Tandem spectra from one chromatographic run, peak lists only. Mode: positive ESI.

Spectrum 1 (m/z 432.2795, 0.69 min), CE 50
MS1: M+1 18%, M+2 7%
x=55.9026 y=67
x=103.8846 y=77
x=301.2720 y=76
x=340.2376 y=100

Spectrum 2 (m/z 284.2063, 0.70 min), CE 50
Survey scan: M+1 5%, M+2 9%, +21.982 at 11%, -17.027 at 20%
x=65.7066 y=87
x=76.6911 y=76
x=76.8310 y=85
x=86.0686 y=83
x=95.9969 y=100
x=166.0756 y=80
x=173.4871 y=77

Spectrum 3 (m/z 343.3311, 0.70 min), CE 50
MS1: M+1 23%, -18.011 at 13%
x=62.2255 y=86
x=62.7056 y=75
x=90.3786 y=83
x=91.5753 y=87
x=93.0432 y=100
x=145.4242 y=87
x=252.5200 y=91

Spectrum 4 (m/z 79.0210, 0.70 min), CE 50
x=68.5325 y=27
x=79.0213 y=100

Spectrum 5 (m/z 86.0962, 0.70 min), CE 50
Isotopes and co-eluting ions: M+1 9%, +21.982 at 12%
x=44.4637 y=41
x=47.2789 y=46
x=58.8043 y=42
x=66.8665 y=46
x=81.0726 y=42
x=86.0965 y=100

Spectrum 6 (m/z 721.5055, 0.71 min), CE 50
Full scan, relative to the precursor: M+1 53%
x=237.9444 y=90
x=333.4766 y=98
x=346.1964 y=100

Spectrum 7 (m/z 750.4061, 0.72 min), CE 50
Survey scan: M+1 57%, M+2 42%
x=123.8589 y=5
x=147.1165 y=8
x=219.0935 y=15
x=237.1020 y=5
x=299.0253 y=6
x=331.1468 y=7
x=471.1542 y=11
x=528.2112 y=6
x=568.1711 y=5
x=677.3170 y=8
x=693.3507 y=29
x=709.3804 y=100
x=750.4055 y=28

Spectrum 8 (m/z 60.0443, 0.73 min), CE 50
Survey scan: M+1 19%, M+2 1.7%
x=42.0337 y=1
x=43.0178 y=32
x=60.0443 y=100

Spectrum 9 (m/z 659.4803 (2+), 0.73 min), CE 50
x=139.7107 y=80
x=161.1695 y=74
x=228.4249 y=95
x=237.7286 y=86
x=237.9496 y=85
x=976.5827 y=89
x=1209.5380 y=100

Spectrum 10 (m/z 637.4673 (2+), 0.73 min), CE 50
x=133.0857 y=100
x=169.5483 y=45
x=177.5271 y=48
x=177.8917 y=44
x=182.9495 y=53
x=316.4493 y=47
x=808.5801 y=46
x=1256.4202 y=68

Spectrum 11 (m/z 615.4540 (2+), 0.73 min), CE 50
x=133.0862 y=100
x=306.1844 y=55
x=1207.8435 y=64

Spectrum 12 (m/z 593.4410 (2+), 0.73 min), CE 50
x=133.0866 y=100
x=206.2064 y=31
x=209.3563 y=28

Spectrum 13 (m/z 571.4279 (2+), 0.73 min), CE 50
x=120.8995 y=50
x=133.0858 y=100
x=134.2441 y=51
x=222.1154 y=45
x=239.3437 y=49
x=457.6011 y=52
x=832.6500 y=47

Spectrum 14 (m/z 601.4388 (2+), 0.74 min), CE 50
x=130.9747 y=52
x=133.0859 y=100
x=134.5817 y=48
x=183.9861 y=54
x=225.2254 y=48
x=637.9395 y=51

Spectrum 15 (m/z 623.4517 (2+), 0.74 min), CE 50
x=133.0856 y=100
x=141.0437 y=48
x=259.6858 y=51
x=376.7708 y=40
x=414.1734 y=39
x=438.5193 y=50

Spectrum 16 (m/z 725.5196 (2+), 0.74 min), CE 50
x=237.1135 y=79
x=243.2006 y=100

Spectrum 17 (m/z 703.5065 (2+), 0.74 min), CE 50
x=155.7972 y=100
x=188.4470 y=88
x=227.1863 y=82
x=233.7492 y=91
x=277.0586 y=85
x=407.1493 y=97
x=920.0060 y=91

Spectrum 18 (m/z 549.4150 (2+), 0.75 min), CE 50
x=133.0863 y=100
x=134.7222 y=53
x=367.8884 y=55

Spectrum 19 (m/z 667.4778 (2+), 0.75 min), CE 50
x=167.4254 y=86
x=228.4214 y=100
x=472.2701 y=92
x=686.7811 y=94
x=846.7565 y=92

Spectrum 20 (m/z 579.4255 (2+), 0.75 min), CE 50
x=131.7503 y=76
x=133.0858 y=100
x=139.9231 y=73
x=473.6798 y=76
x=704.5121 y=91
x=1069.1356 y=81

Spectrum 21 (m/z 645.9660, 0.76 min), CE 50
x=73.0285 y=35
x=87.0442 y=39
x=89.0597 y=100
x=133.0854 y=42
x=412.0279 y=30
x=415.9714 y=31

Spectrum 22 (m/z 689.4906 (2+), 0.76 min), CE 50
x=241.2969 y=81
x=272.8214 y=100
x=553.4234 y=94
x=1122.9896 y=87
x=1194.5565 y=99

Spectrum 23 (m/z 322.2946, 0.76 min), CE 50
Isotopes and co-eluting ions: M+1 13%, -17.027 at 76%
x=57.0699 y=100
x=71.0852 y=55
x=147.9489 y=40
x=147.9677 y=38
x=149.8737 y=49
x=229.0882 y=43

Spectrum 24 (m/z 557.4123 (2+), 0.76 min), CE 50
x=133.0858 y=100
x=142.6297 y=69
x=158.2370 y=68
x=316.7941 y=71
x=929.8704 y=66

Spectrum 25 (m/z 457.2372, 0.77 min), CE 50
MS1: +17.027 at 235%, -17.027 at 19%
x=119.0855 y=100
x=120.1582 y=12
x=135.0810 y=15
x=193.8972 y=11

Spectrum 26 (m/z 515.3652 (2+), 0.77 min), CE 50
x=119.0856 y=100
x=132.0482 y=62
x=133.0860 y=86
x=444.6676 y=62

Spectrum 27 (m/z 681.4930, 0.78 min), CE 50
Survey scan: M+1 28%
x=75.1194 y=27
x=79.2746 y=25
x=89.0596 y=100
x=316.3381 y=29
x=349.8675 y=31

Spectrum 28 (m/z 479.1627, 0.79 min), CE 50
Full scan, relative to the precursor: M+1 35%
x=71.9366 y=59
x=95.5211 y=60
x=128.8549 y=64
x=267.4542 y=70
x=464.1800 y=100

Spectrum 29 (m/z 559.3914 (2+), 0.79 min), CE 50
x=132.3863 y=73
x=141.2538 y=78
x=145.2981 y=86
x=170.9316 y=73
x=228.4250 y=100
x=380.2419 y=77
x=601.1393 y=82
x=618.6959 y=78
x=704.2699 y=87
x=966.8122 y=82

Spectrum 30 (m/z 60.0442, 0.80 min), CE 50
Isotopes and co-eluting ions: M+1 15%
x=42.0337 y=1
x=43.0178 y=36
x=60.0443 y=100

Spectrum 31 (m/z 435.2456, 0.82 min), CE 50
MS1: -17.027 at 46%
x=53.0053 y=96
x=86.5594 y=91
x=167.5939 y=93
x=224.0951 y=100
x=228.4201 y=97
x=300.0527 y=90

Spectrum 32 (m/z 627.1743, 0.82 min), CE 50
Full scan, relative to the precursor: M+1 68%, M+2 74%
x=176.8963 y=12
x=476.1222 y=15
x=479.1024 y=25
x=480.1105 y=16
x=493.1197 y=30
x=494.1280 y=37
x=495.1308 y=100
x=507.1353 y=21
x=508.1392 y=44
x=509.1491 y=20
x=549.1421 y=21
x=553.1414 y=28
x=554.1490 y=67
x=558.0399 y=12
x=567.1536 y=68
x=568.1555 y=32
x=612.1521 y=24
x=627.1686 y=70

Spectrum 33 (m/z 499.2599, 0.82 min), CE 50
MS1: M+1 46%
x=59.0602 y=100
x=103.1399 y=15
x=364.7327 y=17
x=395.2798 y=14

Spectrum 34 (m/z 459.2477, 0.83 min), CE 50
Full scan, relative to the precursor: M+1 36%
x=92.9800 y=6
x=107.0853 y=12
x=119.0855 y=100
x=135.0805 y=16

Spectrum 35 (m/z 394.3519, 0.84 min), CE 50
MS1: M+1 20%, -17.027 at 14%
x=57.0701 y=100
x=68.2044 y=58
x=73.4146 y=54
x=109.5720 y=54
x=205.4347 y=58
x=228.4158 y=63
x=228.8565 y=56

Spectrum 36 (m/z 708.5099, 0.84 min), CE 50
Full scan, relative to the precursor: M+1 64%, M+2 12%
x=142.9699 y=8
x=147.1163 y=8
x=251.0488 y=12
x=327.0778 y=76
x=383.1399 y=54
x=439.2014 y=50
x=495.2648 y=100
x=515.6655 y=10
x=551.3261 y=81
x=607.3907 y=38

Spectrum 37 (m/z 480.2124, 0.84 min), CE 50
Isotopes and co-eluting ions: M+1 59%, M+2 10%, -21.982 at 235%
x=73.9791 y=17
x=133.1719 y=20
x=209.1089 y=23
x=284.1146 y=24
x=297.1254 y=24
x=332.1418 y=26
x=346.1552 y=31
x=390.1453 y=24
x=392.1586 y=25
x=405.1628 y=30
x=406.1690 y=40
x=407.9644 y=21
x=465.1874 y=100
x=480.2128 y=94

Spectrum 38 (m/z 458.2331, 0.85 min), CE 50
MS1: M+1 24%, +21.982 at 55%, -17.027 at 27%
x=71.1046 y=15
x=101.5349 y=15
x=119.0854 y=100
x=132.7764 y=15
x=141.6853 y=16

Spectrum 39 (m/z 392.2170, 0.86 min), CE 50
x=53.2285 y=80
x=63.4817 y=87
x=92.7116 y=100
x=95.7682 y=79
x=220.3877 y=88

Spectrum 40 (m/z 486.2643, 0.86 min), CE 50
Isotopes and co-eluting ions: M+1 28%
x=59.9063 y=7
x=93.1975 y=8
x=117.7313 y=7
x=119.0854 y=100
x=130.6033 y=8
x=192.4353 y=10
x=228.4265 y=9
x=244.7031 y=8

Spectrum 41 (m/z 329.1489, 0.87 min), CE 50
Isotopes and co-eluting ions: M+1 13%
x=57.6015 y=37
x=65.0333 y=40
x=65.5144 y=39
x=68.3332 y=41
x=75.4613 y=48
x=109.4372 y=41
x=148.0756 y=90
x=228.4227 y=54
x=294.4106 y=48
x=329.1517 y=100

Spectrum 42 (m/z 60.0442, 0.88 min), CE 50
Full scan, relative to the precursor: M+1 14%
x=42.0338 y=1
x=43.0178 y=35
x=60.0443 y=100

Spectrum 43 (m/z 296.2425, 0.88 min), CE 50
x=59.0491 y=100
x=98.1198 y=48
x=107.1097 y=42
x=228.1289 y=46

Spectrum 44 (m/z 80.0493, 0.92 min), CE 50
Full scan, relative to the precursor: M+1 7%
x=75.6409 y=13
x=80.0493 y=100

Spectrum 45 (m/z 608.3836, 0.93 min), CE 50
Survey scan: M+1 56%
x=86.0966 y=74
x=89.0599 y=100
x=104.1064 y=51
x=184.0730 y=85
x=555.3590 y=37

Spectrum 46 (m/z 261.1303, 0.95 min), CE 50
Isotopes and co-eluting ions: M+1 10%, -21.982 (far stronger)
x=58.0654 y=15
x=81.1034 y=14
x=214.2376 y=15
x=261.1342 y=100

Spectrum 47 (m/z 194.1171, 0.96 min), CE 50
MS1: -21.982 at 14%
x=58.0650 y=30
x=69.0971 y=3
x=82.0896 y=4
x=107.0490 y=26
x=135.0439 y=100
x=148.1118 y=6
x=176.0710 y=6
x=194.1175 y=67

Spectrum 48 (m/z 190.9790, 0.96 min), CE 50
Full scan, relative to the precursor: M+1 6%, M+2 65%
x=81.0843 y=36
x=105.9629 y=100
x=109.0545 y=35
x=110.0664 y=31
x=131.9381 y=36

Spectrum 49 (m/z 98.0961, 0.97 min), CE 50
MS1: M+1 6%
x=57.0698 y=100

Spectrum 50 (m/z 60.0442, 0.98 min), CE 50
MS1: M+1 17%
x=42.0336 y=2
x=43.0178 y=38
x=60.0443 y=100

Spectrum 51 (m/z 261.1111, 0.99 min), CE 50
x=54.3345 y=89
x=92.4740 y=100
x=104.2136 y=86
x=105.9947 y=93
x=129.4126 y=98

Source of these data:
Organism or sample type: Homo sapiens (uninfected)
Instrument: Thermo Orbitrap Exploris 240
This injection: health: uninfected; time: 12 h; treatment: vehicle (DMSO); material: red blood cells; chromatography: HILIC; Atlantis Premier BEH Z-HILIC (100 x 2.1mm, 1.7um)
Dataset: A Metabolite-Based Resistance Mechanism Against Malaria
